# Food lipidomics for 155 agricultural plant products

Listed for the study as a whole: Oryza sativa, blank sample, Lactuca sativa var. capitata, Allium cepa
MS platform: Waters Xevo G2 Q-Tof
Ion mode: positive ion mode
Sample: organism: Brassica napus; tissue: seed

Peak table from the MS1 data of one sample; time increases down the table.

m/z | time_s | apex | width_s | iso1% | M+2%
1010.8861 | 581 | 1.9e3 | 15 | - | -
1020.8980 | 581 | 1.7e3 | 6 | - | -
129.1059 | 581 | 1.1e3 | 11 | - | -
449.3345 | 581 | 4.5e2 | 13 | - | -
929.8051 | 583 | 8.1e2 | 11 | - | -
1002.8763 | 583 | 7.6e2 | 17 | - | -
1015.8817 | 583 | 5.8e2 | 19 | - | -
1072.7179 | 583 | 5.0e2 | 13 | - | -
938.8075 | 583 | 4.1e2 | 13 | - | -
794.7149 | 583 | 3.3e2 | 31 | - | -
1058.9488 | 585 | 1.8e3 | 19 | 69 | -
1019.7119 | 585 | 1.6e3 | 9 | - | -
914.8256 | 585 | 1.2e3 | 9 | - | -
952.7700 | 585 | 1.0e3 | 13 | - | -
1033.9078 | 585 | 7.5e2 | 25 | - | -
866.8242 | 585 | 4.0e2 | 13 | - | -
171.1508 | 587 | 1.1e3 | 32 | - | -
1042.9032 | 589 | 9.8e2 | 11 | - | -
399.3386 | 589 | 6.8e2 | 17 | - | -
1041.9219 | 589 | 6.7e2 | 17 | - | -
978.7652 | 589 | 6.3e2 | 15 | - | -
1098.7347 | 589 | 5.0e2 | 19 | - | -
251.1853 | 591 | 1.3e3 | 27 | - | -
1074.9524 | 591 | 8.5e2 | 13 | - | -
1068.9422 | 591 | 5.2e2 | 11 | - | -
1028.9383 | 591 | 4.7e2 | 23 | - | -
1067.9207 | 594 | 1.1e3 | 9 | - | -
207.1570 | 594 | 5.2e2 | 19 | - | -
392.2936 | 596 | 1.2e3 | 21 | - | -
981.7940 | 596 | 7.5e2 | 21 | - | -
111.0932 | 596 | 4.6e2 | 17 | - | -
1004.8095 | 598 | 1.4e3 | 13 | - | -
420.3155 | 598 | 8.6e2 | 40 | - | -
1065.9412 | 600 | 7.9e2 | 10 | 53 | -
102.0917 | 600 | 6.6e2 | 21 | - | -
193.1420 | 602 | 5.8e2 | 19 | - | -
794.7254 | 604 | 3.6e2 | 19 | - | -
399.3445 | 606 | 8.9e2 | 30 | - | -
171.1525 | 606 | 6.3e2 | 21 | - | -
1062.9361 | 608 | 1.5e3 | 11 | 43 | -
1036.9070 | 608 | 1.2e3 | 13 | - | -
1023.7491 | 608 | 1.0e3 | 11 | - | -
1089.9714 | 611 | 1.9e3 | 11 | - | -
1088.9514 | 611 | 1.8e3 | 11 | - | -
959.3508 | 611 | 1.5e3 | 7 | - | -
1076.9701 | 611 | 7.1e2 | 9 | - | -
1086.9839 | 613 | 5.0e2 | 15 | - | -
237.1719 | 613 | 4.1e2 | 15 | - | -
965.8568 | 615 | 1.6e3 | 17 | - | -
657.5793 | 615 | 7.9e2 | 8 | - | -
992.9800 | 615 | 6.0e2 | 14 | - | -
1069.9387 | 615 | 4.8e2 | 13 | - | -
1040.9193 | 617 | 1.5e3 | 15 | - | -
930.8181 | 617 | 8.4e2 | 17 | - | -
1025.7074 | 617 | 3.6e2 | 17 | - | -
991.8627 | 619 | 1.3e3 | 17 | - | -
416.3767 | 621 | 4.2e2 | 23 | - | -
992.7175 | 624 | 1.1e3 | 8 | - | -
1009.4591 | 624 | 1.0e3 | 6 | - | -
1084.9483 | 624 | 9.2e2 | 12 | - | -
1094.9701 | 624 | 8.3e2 | 10 | - | -
1009.8364 | 626 | 1.2e3 | 14 | 148 | -
1082.9415 | 626 | 1.2e3 | 14 | - | -
149.0200 | 626 | 5.3e2 | 14 | - | -
1010.0390 | 627 | 1.1e3 | 10 | 195 | -
1154.7781 | 627 | 8.4e2 | 12 | - | -
1059.0028 | 627 | 3.9e2 | 18 | - | -
399.3520 | 631 | 8.7e2 | 16 | - | -
1077.9819 | 635 | 1.3e3 | 9 | - | -
399.3308 | 635 | 4.2e2 | 18 | - | -
932.8521 | 635 | 4.0e2 | 11 | - | -
990.1365 | 637 | 9.4e2 | 9 | - | -
1058.9509 | 637 | 5.5e2 | 19 | - | -
1042.9579 | 639 | 1.4e3 | 17 | - | -
987.3945 | 639 | 1.3e3 | 13 | - | -
1012.4880 | 642 | 1.5e3 | 19 | - | -
995.8725 | 642 | 1.2e3 | 17 | - | -
1157.8067 | 642 | 1.0e3 | 10 | - | -
1091.9874 | 644 | 5.9e2 | 16 | 39 | -
994.7080 | 644 | 5.1e2 | 17 | - | -
1087.9582 | 646 | 7.8e2 | 14 | - | -
997.9184 | 646 | 5.6e2 | 8 | - | -
1021.3912 | 646 | 3.7e2 | 8 | - | -
993.7518 | 648 | 1.1e3 | 12 | - | -
1096.9683 | 648 | 8.8e2 | 12 | 96 | -
1086.9796 | 648 | 6.7e2 | 21 | - | -
1033.8588 | 649 | 1.3e3 | 18 | - | -
1130.9890 | 649 | 8.1e2 | 16 | - | -
1154.9955 | 652 | 1.5e3 | 10 | - | -
195.1216 | 652 | 5.8e2 | 24 | - | -
444.3955 | 652 | 5.8e2 | 24 | - | -
1096.9882 | 652 | 5.4e2 | 24 | - | -
1040.6902 | 652 | 4.2e2 | 16 | - | -
1129.8120 | 654 | 6.1e2 | 8 | - | -
1033.8435 | 656 | 1.4e3 | 16 | - | -
1040.0701 | 656 | 1.2e3 | 10 | - | -
251.1855 | 658 | 1.6e3 | 27 | - | -
228.1912 | 658 | 1.1e3 | 14 | - | -
399.3464 | 658 | 1.1e3 | 14 | - | -
171.1481 | 658 | 1.0e3 | 48 | - | -
279.1605 | 660 | 7.3e2 | 10 | - | -
444.4028 | 660 | 6.4e2 | 17 | - | -
123.9302 | 660 | 4.0e2 | 15 | - | -
127.1117 | 660 | 3.7e2 | 15 | - | -
485.4290 | 660 | 3.6e2 | 12 | - | -
1071.9804 | 664 | 1.4e3 | 14 | - | -
1102.9862 | 664 | 1.2e3 | 9 | - | -
936.8892 | 664 | 6.3e2 | 11 | - | -
1016.5116 | 665 | 1.5e3 | 14 | - | -
1018.0773 | 665 | 1.3e3 | 19 | - | -
1086.9789 | 665 | 1.3e3 | 17 | - | -
1088.9735 | 665 | 9.6e2 | 19 | - | -
1125.9954 | 665 | 9.6e2 | 9 | - | -
1021.0757 | 665 | 4.9e2 | 7 | - | -
1022.8652 | 665 | 4.7e2 | 15 | - | -
1014.1193 | 667 | 1.1e3 | 18 | - | -
1158.7948 | 667 | 1.0e3 | 13 | 75 | -
1156.8055 | 667 | 8.9e2 | 18 | - | -
1018.3580 | 667 | 8.8e2 | 15 | - | -
1098.9756 | 667 | 8.6e2 | 15 | - | -
1020.2713 | 667 | 8.5e2 | 7 | - | -
989.0646 | 667 | 8.2e2 | 11 | - | -
1100.9821 | 667 | 7.2e2 | 14 | - | -
989.7229 | 667 | 6.8e2 | 13 | - | -
1022.0749 | 667 | 5.5e2 | 13 | - | -
309.2220 | 667 | 4.1e2 | 16 | - | -
995.2217 | 667 | 3.6e2 | 11 | - | -
1127.0695 | 669 | 8.8e2 | 11 | - | -
1060.9718 | 669 | 5.2e2 | 13 | - | -
1020.6094 | 669 | 3.5e2 | 13 | - | -
1103.9911 | 670 | 8.3e2 | 13 | 63 | -
986.8945 | 670 | 3.8e2 | 13 | - | -
1036.8771 | 672 | 1.6e3 | 12 | 44 | -
1021.8955 | 674 | 1.4e3 | 17 | - | -
1011.9018 | 674 | 7.9e2 | 18 | - | -
193.1447 | 674 | 6.4e2 | 15 | - | -
1041.5084 | 674 | 3.9e2 | 11 | - | -
1157.0318 | 676 | 1.4e3 | 11 | - | -
1171.0461 | 676 | 1.1e3 | 11 | - | -
1112.0042 | 676 | 7.0e2 | 10 | 86 | -
195.1238 | 676 | 5.7e2 | 14 | - | -
251.1837 | 679 | 1.6e3 | 30 | - | -
1042.0938 | 679 | 1.3e3 | 14 | - | -
1159.0585 | 679 | 4.0e2 | 13 | - | -
188.9578 | 681 | 1.6e3 | 141 | - | -
420.3175 | 681 | 1.3e3 | 13 | - | -
810.7336 | 681 | 5.1e2 | 8 | - | -
117.0918 | 681 | 3.5e2 | 16 | - | -
123.9301 | 681 | 3.3e2 | 20 | - | -
1042.2331 | 682 | 7.1e2 | 8 | - | -
1023.8836 | 682 | 5.8e2 | 8 | - | -
444.4043 | 682 | 5.3e2 | 18 | - | -
237.1611 | 682 | 3.9e2 | 11 | - | -
1114.9613 | 682 | 3.4e2 | 19 | - | -
1031.9619 | 683 | 1.7e3 | 13 | 40 | -
1010.9194 | 683 | 8.9e2 | 14 | - | -
393.2902 | 683 | 6.1e2 | 5 | - | -
1097.9745 | 683 | 4.9e2 | 12 | - | -
1071.9787 | 684 | 1.1e3 | 6 | - | -
171.1238 | 684 | 7.3e2 | 13 | - | -
986.9430 | 684 | 4.8e2 | 9 | - | -
808.7367 | 684 | 3.8e2 | 9 | - | -
433.3208 | 684 | 3.6e2 | 8 | - | -
1034.9058 | 685 | 8.1e2 | 10 | - | -
1005.9526 | 685 | 6.1e2 | 7 | - | -
1050.8921 | 685 | 4.6e2 | 7 | - | -
976.9240 | 686 | 1.2e3 | 7 | 45 | -
193.1418 | 686 | 8.5e2 | 9 | - | -
1033.9289 | 686 | 8.0e2 | 8 | - | -
171.1339 | 686 | 7.0e2 | 5 | - | -
477.3598 | 686 | 6.8e2 | 17 | - | -
399.3416 | 687 | 1.7e3 | 38 | - | -
1108.0050 | 687 | 1.3e3 | 6 | - | -
371.3136 | 687 | 9.4e2 | 6 | - | -
1011.9144 | 687 | 6.2e2 | 10 | - | -
207.1580 | 687 | 4.6e2 | 16 | - | -
135.1029 | 687 | 4.2e2 | 5 | - | -
984.8950 | 687 | 4.1e2 | 12 | - | -
163.1336 | 687 | 3.5e2 | 5 | - | -
1110.9975 | 688 | 7.4e2 | 15 | 82 | -
1157.0081 | 688 | 6.5e2 | 3 | - | -
1048.9197 | 688 | 5.0e2 | 5 | - | -
1159.0319 | 688 | 4.2e2 | 6 | - | -
517.2795 | 688 | 3.7e2 | 9 | - | -
1125.0181 | 688 | 3.7e2 | 5 | - | -
418.2455 | 688 | 3.5e2 | 9 | - | -
1044.9896 | 689 | 1.4e3 | 12 | - | -
1108.9724 | 689 | 7.4e2 | 6 | - | -
1020.8831 | 689 | 5.7e2 | 5 | - | -
114.0926 | 689 | 5.7e2 | 21 | - | -
167.0366 | 689 | 4.8e2 | 22 | - | -
1172.0425 | 689 | 3.8e2 | 10 | - | -
1096.9784 | 690 | 6.7e2 | 11 | - | -
836.7583 | 690 | 3.6e2 | 5 | - | -
1069.9956 | 691 | 1.6e3 | 2 | - | -
808.7172 | 691 | 4.4e2 | 4 | - | -
279.1577 | 692 | 1.3e3 | 24 | - | -
293.1772 | 692 | 7.7e2 | 4 | - | -
139.0431 | 692 | 5.0e2 | 3 | - | -
195.1144 | 692 | 4.9e2 | 4 | - | -
